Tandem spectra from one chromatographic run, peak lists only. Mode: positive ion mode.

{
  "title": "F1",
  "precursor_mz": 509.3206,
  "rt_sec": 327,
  "m_z": [509.3199,465.3261,491.3094,333.2208,482.3269,201.1752,255.1685,447.3307,468.3231,367.2610,382.1015,273.1582,353.2581,474.3362,349.2486,405.2758,309.1791,488.0621,240.1776,413.2247,231.1658,425.3123,245.0699,185.0978,267.1063,320.2301,367.2212,221.1522,281.1534,278.1788,212.1467,234.1396,367.1299,270.0931,467.2843,311.2058],
  "I": [100,23,20,17,15,14,13,13,13,13,13,13,12,12,12,12,12,12,12,12,12,11,11,11,11,11,11,11,11,10,10,10,10,10,10,10]
}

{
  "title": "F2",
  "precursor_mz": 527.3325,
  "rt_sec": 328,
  "m_z": [509.3294,527.3330,525.3093,510.3206,386.7495,287.1634,391.3825,426.2928,441.0392,205.1513,517.2462,345.1879,352.2270,491.0051,206.1137,384.2166,463.2806,213.1261,357.0823,339.1768,465.3303,273.0081,467.3357,245.1243,470.3202,389.2458,466.3172,255.1254,313.1863,201.1267,465.2886,368.4526,251.1642,467.3679,525.2166,236.1756],
  "I": [100,69,53,28,24,23,21,21,21,20,19,18,18,18,17,17,17,17,16,16,16,15,15,15,14,14,14,14,14,14,14,14,14,14,14,13]
}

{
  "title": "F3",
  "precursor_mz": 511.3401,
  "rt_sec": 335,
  "m_z": [511.3431,467.3481,509.2935,429.2160,492.1815,227.1432,241.1602,508.2884,270.0939,305.1476,333.8614,265.0344,357.2028,461.3019,466.3539,344.2183,299.1612,337.1902,479.2626,182.0457,279.1957,365.0749,287.1271,199.1454,242.1700,269.2012,372.2294,215.1389,298.1489,361.1693,503.3820,172.1319,261.1127,426.1938,291.2126,292.0811],
  "I": [100,19,17,6,5,5,5,5,4,4,4,4,4,4,4,4,4,4,4,4,4,4,4,4,4,4,4,4,4,4,3,3,3,3,3,3]
}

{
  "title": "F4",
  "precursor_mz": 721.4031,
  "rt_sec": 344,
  "m_z": [335.2177,409.1731,333.2027,336.2198,334.2052,410.1792,337.2040,337.1129,337.1601,608.8288,447.0642,411.1982,500.3094,426.2423,319.2312,615.0242,198.1322,235.1436],
  "I": [100,62,36,31,9,8,7,7,4,3,2,2,2,2,2,2,2,2]
}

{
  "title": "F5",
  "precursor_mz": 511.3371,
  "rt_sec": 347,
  "m_z": [509.3170,511.3445,509.2832,493.3335,399.2931,191.1094,441.2922,481.2841,409.2414,473.9240,364.0763,394.2833,381.2341,347.0645,193.1264,196.1273,321.9255,471.1348,421.0931,245.0979,288.0417,209.0473,242.1211,244.0985,414.3445,222.1114,356.2328,442.1158,205.1330,413.2283,255.2312,460.9952,468.3427,240.1873,282.1252,385.1826],
  "I": [100,79,57,34,24,22,20,19,19,19,18,18,17,17,17,17,17,16,16,16,15,15,15,14,14,14,14,14,14,14,13,13,13,13,13,13]
}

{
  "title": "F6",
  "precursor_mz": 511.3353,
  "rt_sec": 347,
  "m_z": [509.3236,509.2858,511.3318,221.1488,383.2016,452.2510,224.1319,290.0240,243.0349,255.1231,451.2990,191.1828,364.2189,273.0285,457.3354,263.0546,263.1219,310.1995,255.1718,391.2205,479.2596,364.9769,358.2523,253.1987,339.0471,379.1321,509.2393,271.0693,391.1628,379.3023,200.1201,225.1640,355.2635,393.2417,474.2938,253.1156],
  "I": [100,70,39,26,21,20,18,17,17,17,17,16,16,16,16,15,15,15,14,14,14,14,14,14,14,14,14,13,13,13,13,13,12,12,12,12]
}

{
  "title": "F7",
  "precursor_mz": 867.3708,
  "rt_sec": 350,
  "m_z": [453.1681,437.1922,454.1750,455.1684,453.0107,338.2333,449.2355,832.5325,777.4308,383.9258,490.1356,532.3490,455.2607,438.1891,827.3682,263.1382,439.1970,277.1071,488.2729,562.3253,382.1579,436.2896,584.3021,456.1964,762.1362,686.2487],
  "I": [100,20,19,10,4,3,3,3,3,3,3,3,3,3,3,2,2,2,2,2,2,2,2,2,2,2]
}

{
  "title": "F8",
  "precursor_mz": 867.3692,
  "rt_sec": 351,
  "m_z": [453.1649,454.1700,437.1916,455.1669,438.2038,456.1813,766.2922,379.2083,773.7473,235.0968,610.3117,499.2560,281.1362,453.2620,546.2446,653.2305,401.1746,702.1719,281.3056,351.1566,373.1932,751.2368,559.3472,649.4604,442.0345,368.2415,864.3589,794.4796,276.9424,638.6452,454.2695,731.2885,261.1621,321.2803,343.0784,456.3120],
  "I": [100,48,39,22,21,14,12,11,10,10,10,10,10,10,9,9,9,9,9,9,8,8,8,8,8,8,8,8,8,8,7,7,7,7,7,7]
}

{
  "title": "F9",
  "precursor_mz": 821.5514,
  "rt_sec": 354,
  "m_z": [507.3072,335.2186,509.3188,508.3114,336.2218,510.3228,437.1921,337.2323,438.1990,511.3319,511.3022,339.1796],
  "I": [100,73,36,23,14,7,4,3,3,3,3,2]
}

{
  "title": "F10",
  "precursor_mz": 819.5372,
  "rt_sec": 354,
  "m_z": [507.3079,335.2197,508.3101,509.3190,336.2195,525.3202,510.3219,337.2286],
  "I": [100,46,31,14,6,3,3,3]
}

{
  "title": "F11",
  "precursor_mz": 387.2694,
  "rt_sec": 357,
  "m_z": [387.2723,311.1101,328.0584,343.2373,355.1858,202.1064,351.1830,294.2099,194.8743,319.1229,313.2072,191.1733,292.0096,353.1783,298.1929,372.2086,247.0840,367.1748,303.1031,287.1122,333.1699,211.0660,293.2049,385.2172,369.1980,221.0202],
  "I": [100,12,11,9,8,8,8,8,8,8,8,7,7,7,7,6,6,6,6,6,6,6,5,5,5,5]
}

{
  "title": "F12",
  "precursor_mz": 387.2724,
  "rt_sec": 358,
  "m_z": [387.2711,174.0035,369.1937,307.2839,185.0728,191.1040,285.1167,259.0815,213.1295,209.1483,195.1346,247.0942,352.1924,363.1087,201.1758,333.1710,309.2010,367.3367,245.0442,269.1011,341.2488,351.1902,313.2010,353.1733,348.2463],
  "I": [100,20,19,16,15,15,14,14,14,13,13,12,12,12,11,11,10,10,9,9,9,8,7,7,5]
}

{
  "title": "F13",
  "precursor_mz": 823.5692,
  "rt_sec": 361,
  "m_z": [335.2187,336.2208,507.2988,331.1939,511.3099,509.3105,358.2066,339.2170,337.2295,467.1858,560.3969,455.2738,803.5519,318.2994,576.3164,288.0601,219.0204,611.2876,671.2419,766.4473,466.1950,319.1458,367.3415,512.3434,440.2184,453.1490,608.0762,517.1611,511.2315,599.7833,717.4276,387.1786,291.2004,333.2007,441.2558,807.5011],
  "I": [100,13,12,12,12,11,8,8,7,7,7,7,7,6,6,6,6,6,6,6,6,6,6,6,5,5,5,5,5,5,5,5,5,5,5,5]
}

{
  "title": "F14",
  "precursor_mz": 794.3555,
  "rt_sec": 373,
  "m_z": [794.3563,734.3349,674.3137,479.2814,735.3439,292.2053,352.2206,339.2504,615.2966,175.1494,721.3552,320.2560,601.4460,791.4487,249.0453,253.1657,326.2148,441.2657,675.3464,525.3204,623.3907,357.2063,323.1393,481.3330,321.1992,424.3691,301.1159,485.5536,681.2605,549.2675,614.3266,236.9695,256.1702,325.1991,497.1516,182.1050],
  "I": [100,67,20,19,17,14,10,9,8,8,8,8,8,8,8,8,8,8,8,7,7,7,7,7,7,7,7,7,7,6,6,6,6,6,6,6]
}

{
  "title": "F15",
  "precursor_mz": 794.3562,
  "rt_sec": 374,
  "m_z": [794.3581,734.3369,479.2694,735.3351,480.3001,674.2959,481.3166,335.2201,292.2132,291.2301,264.1784,736.3382,212.1369,737.3506,236.1370,507.3032,424.2864,759.3740,509.3262,465.1920,336.1873,443.2778,311.1140,432.2800,792.5161,319.0676,495.2697,675.3525,514.2368,555.2863,737.4440,203.1782,615.7179,337.2402,437.0923,558.3882],
  "I": [100,45,20,19,13,12,11,11,10,8,8,8,7,7,6,6,6,6,6,6,6,6,6,6,6,5,5,5,5,5,5,5,5,5,5,5]
}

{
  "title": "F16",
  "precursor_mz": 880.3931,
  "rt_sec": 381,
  "m_z": [880.3942,821.3827,820.3727,507.2957,409.2548,312.0819,546.7863,523.2681,379.2395,385.2722,222.1607,277.2271,585.3785,638.3369,726.9948,493.1783,346.2181,453.2795,530.2994,297.3162,623.3699,316.2162,378.2461,733.1751,796.2320,262.1538,391.2446,399.1141,497.2847,281.1355,542.3196,761.3913,803.3585,325.2218,496.3174,509.3900],
  "I": [100,24,21,9,9,9,8,8,8,8,7,7,7,7,7,6,6,6,6,6,6,6,6,6,6,6,6,6,6,6,6,6,6,6,5,5]
}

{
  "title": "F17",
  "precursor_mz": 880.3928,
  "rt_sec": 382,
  "m_z": [880.3922,820.3654,821.3804,760.3560,397.2240,290.1933,281.1339,846.4555,227.0609,676.3696,651.2947,876.5317,267.1835,383.2131,572.7188,389.2519,823.9457,285.1461,391.1522,560.2651,379.1230,409.2610,761.3478,391.2547,283.1666,439.1791,878.5080,378.2438,535.2487,658.1342,315.2014,503.9235,509.3285,828.9864,220.0044,554.3359],
  "I": [100,19,15,12,7,7,7,7,6,6,6,6,6,6,6,6,6,6,6,6,5,5,5,5,5,5,5,5,5,5,5,5,5,5,5,5]
}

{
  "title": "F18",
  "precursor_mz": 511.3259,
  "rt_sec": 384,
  "m_z": [511.3264,509.3203,491.3068,508.3528,492.3177,508.3114,240.1794,275.1820,459.3257,224.0662,381.2314,482.3334,284.9509,229.1197,494.3322,197.1336,477.2017,195.1337,467.3617,287.1366,303.7956,449.3475,236.1868,252.9052,429.3171,292.2210,454.2277,252.1827,297.2790,225.0482,325.2780,427.1857,180.0129,293.8950,242.0639,493.2094],
  "I": [100,32,16,14,13,13,12,11,11,10,10,10,9,9,9,9,9,9,9,9,9,9,8,8,8,8,8,8,8,7,7,7,7,7,7,7]
}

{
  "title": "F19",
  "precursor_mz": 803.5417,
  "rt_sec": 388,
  "m_z": [333.2027,335.2193,493.3298,336.2178,354.1973,269.1511,494.3279,496.7121,408.3414,223.1682,707.3106,481.2937,412.1288,327.1546,509.3217,209.1177,228.0846,333.2863,493.2083,509.3645,388.1071,789.4288,337.1009,746.9587,233.1574,399.1078,330.1678,669.4225,783.4617,297.0127,682.9706,299.2180,597.2167,460.3220,491.2842,230.1299],
  "I": [100,31,12,7,6,6,6,5,5,5,5,5,4,4,4,4,4,4,4,4,4,4,4,4,4,4,3,3,3,3,3,3,3,3,3,3]
}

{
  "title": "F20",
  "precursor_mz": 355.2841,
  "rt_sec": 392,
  "m_z": [335.1890,353.1924,317.1833,336.1892,318.1808,273.2222,286.0428,231.0873,339.2278,182.1235,207.9738,337.1911,338.2007,256.0989,319.1921,333.1624,321.1735,301.1418],
  "I": [100,28,26,20,19,16,13,12,12,11,11,11,10,10,8,7,5,4]
}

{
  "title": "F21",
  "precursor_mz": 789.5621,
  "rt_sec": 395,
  "m_z": [319.2227,320.2273,493.3328,301.2119,494.3261,449.3331,495.3389,497.2756,321.2296,335.1887,495.2657,302.2190,496.3103],
  "I": [100,20,18,8,7,4,3,3,3,2,2,2,2]
}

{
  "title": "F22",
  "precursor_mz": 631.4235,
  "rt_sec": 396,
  "m_z": [335.1888,353.1971,317.1801,336.1929,354.2011,337.1042,337.1944,319.2232,337.2356,333.2165,199.1480,572.2565,241.1908,451.1987,523.6403,571.2518,348.0013,219.1037,318.1863,205.0923,341.2575,363.1479,258.1687,318.2608,332.2157,351.1616,371.2047,243.2146,335.0500,435.3079,550.4225,201.1005,215.1763,348.9533,487.2567,259.1698],
  "I": [100,75,38,22,14,10,9,9,8,7,5,4,3,3,3,3,3,3,3,3,3,3,3,3,3,3,3,3,3,3,3,3,3,2,2,2]
}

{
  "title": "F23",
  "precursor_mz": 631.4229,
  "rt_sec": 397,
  "m_z": [353.2012,335.1886,319.2296,336.2097,337.1008,337.2397,317.1841,337.1914,354.1969,357.1891,217.1568,221.1374,351.4298,173.1348,575.3760,201.1636,572.2594,295.1200,386.1367,433.2383,229.1689,250.1629,213.1765,335.3210,333.1015,352.2408,561.2662,221.1121,227.1234,333.2025,385.1371,511.2112,570.2565,408.3003,189.1685,349.2304],
  "I": [100,95,16,15,13,13,11,9,8,8,7,6,6,6,6,5,5,5,5,5,4,4,4,4,4,4,4,4,4,4,4,4,4,4,4,4]
}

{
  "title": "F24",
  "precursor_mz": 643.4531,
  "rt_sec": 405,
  "m_z": [349.2347,350.2358,317.2068,207.0979,351.1840,641.2958,369.1942,333.1829,351.2494,347.2644,318.2146],
  "I": [100,19,13,9,6,6,4,3,2,2,2]
}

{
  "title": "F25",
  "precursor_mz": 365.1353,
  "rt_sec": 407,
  "m_z": [365.1373,263.1217,281.0925,191.0467,188.0735,243.1063,235.1671,330.0601,242.9029,350.1064,350.3530],
  "I": [100,14,13,10,10,8,8,8,6,6,5]
}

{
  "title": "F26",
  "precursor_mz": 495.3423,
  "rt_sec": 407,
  "m_z": [493.3243,325.0276,277.1741,180.0898,466.3040,222.1265,247.0933,191.1811,275.0539,388.7869,322.1577,211.1460,298.1323,345.2898,241.0770,181.0785,310.2616,349.1244,304.1532,215.1027,205.1559,253.1522,477.2836,271.1991,397.2145,454.3101,355.3091,351.1776,193.0833,247.1566,333.1824,432.2955,445.2729,362.2409,491.9487,293.2089],
  "I": [100,50,47,46,42,41,40,39,39,38,38,37,37,37,34,34,34,34,33,33,32,32,29,29,29,27,26,25,25,25,24,24,24,23,21,21]
}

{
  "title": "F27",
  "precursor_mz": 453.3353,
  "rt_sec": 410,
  "m_z": [201.1632,453.3408,189.1628,205.1610,408.3343,407.3357,337.2522,219.1742,187.1463,217.1623,179.1119,389.3121,177.0961,311.2403,213.1698,347.2728,407.1360,169.0876,392.3687,211.1456,241.1950,229.1977,307.2398,221.1859,281.1567,257.2008,341.1414,206.1583,327.2415,191.1811,221.1536,241.1668,255.2080,185.1331,351.1819,191.1046],
  "I": [100,50,38,31,28,27,25,25,24,23,23,21,20,20,19,19,19,18,17,17,17,17,17,16,16,15,15,14,14,14,14,14,14,13,13,13]
}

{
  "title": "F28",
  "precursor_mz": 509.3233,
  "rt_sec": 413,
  "m_z": [509.3198,293.1884,211.1353,239.1051,467.3138,188.0494,465.2982,213.0486,452.9627,465.3352,491.3036,234.1418,266.1062,470.3178,255.2370,407.3501,409.2917,451.2910,267.0068,312.2367,466.3259,247.0844,382.2018,461.3356,493.3431,209.0895,337.2993,229.0293,492.3334,495.3512,495.3076,355.1988,328.1458,362.2039,233.1861,207.1796],
  "I": [100,26,17,17,17,16,15,15,15,15,15,14,14,14,14,13,13,13,12,12,12,12,12,12,11,11,11,11,11,11,11,10,10,10,10,10]
}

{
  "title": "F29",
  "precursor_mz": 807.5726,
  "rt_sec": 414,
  "m_z": [321.2394,322.2430,509.3265,317.2099,510.3351,511.3424,349.2351,303.2286,319.2157,511.2944,323.2638,307.1897,513.3458,279.2377,448.7686,510.2857,318.2094,448.2783,351.1946,232.1542,353.2410,804.5457,309.1008,512.3380,281.2435,440.3506,641.4526,245.2229,386.1651,221.2213,340.2466,456.2307,315.2567],
  "I": [100,25,23,14,13,12,6,6,4,4,3,3,3,3,3,3,3,2,2,2,2,2,2,2,2,2,2,2,2,2,2,2,2]
}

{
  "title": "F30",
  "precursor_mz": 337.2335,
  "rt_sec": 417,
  "m_z": [319.1871,256.2611,320.1950,202.1405,273.0787,183.1191,220.2350,239.0573,257.2679,279.1485,296.2578,225.1252,335.3044,201.1605,216.1308,321.2547,246.2432,279.2578,257.1010,303.2132,271.1211,249.1403,221.1103,293.1708,278.2455],
  "I": [100,29,25,24,24,23,21,21,21,18,17,16,16,16,16,16,16,15,14,14,13,13,12,7,7]
}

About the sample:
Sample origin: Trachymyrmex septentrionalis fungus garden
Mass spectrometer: maXis
Sample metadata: method: C18 reversed phase, ESI, maXis Q-TOF; extract: dichloromethane/methanol; material: fungus garden
Study: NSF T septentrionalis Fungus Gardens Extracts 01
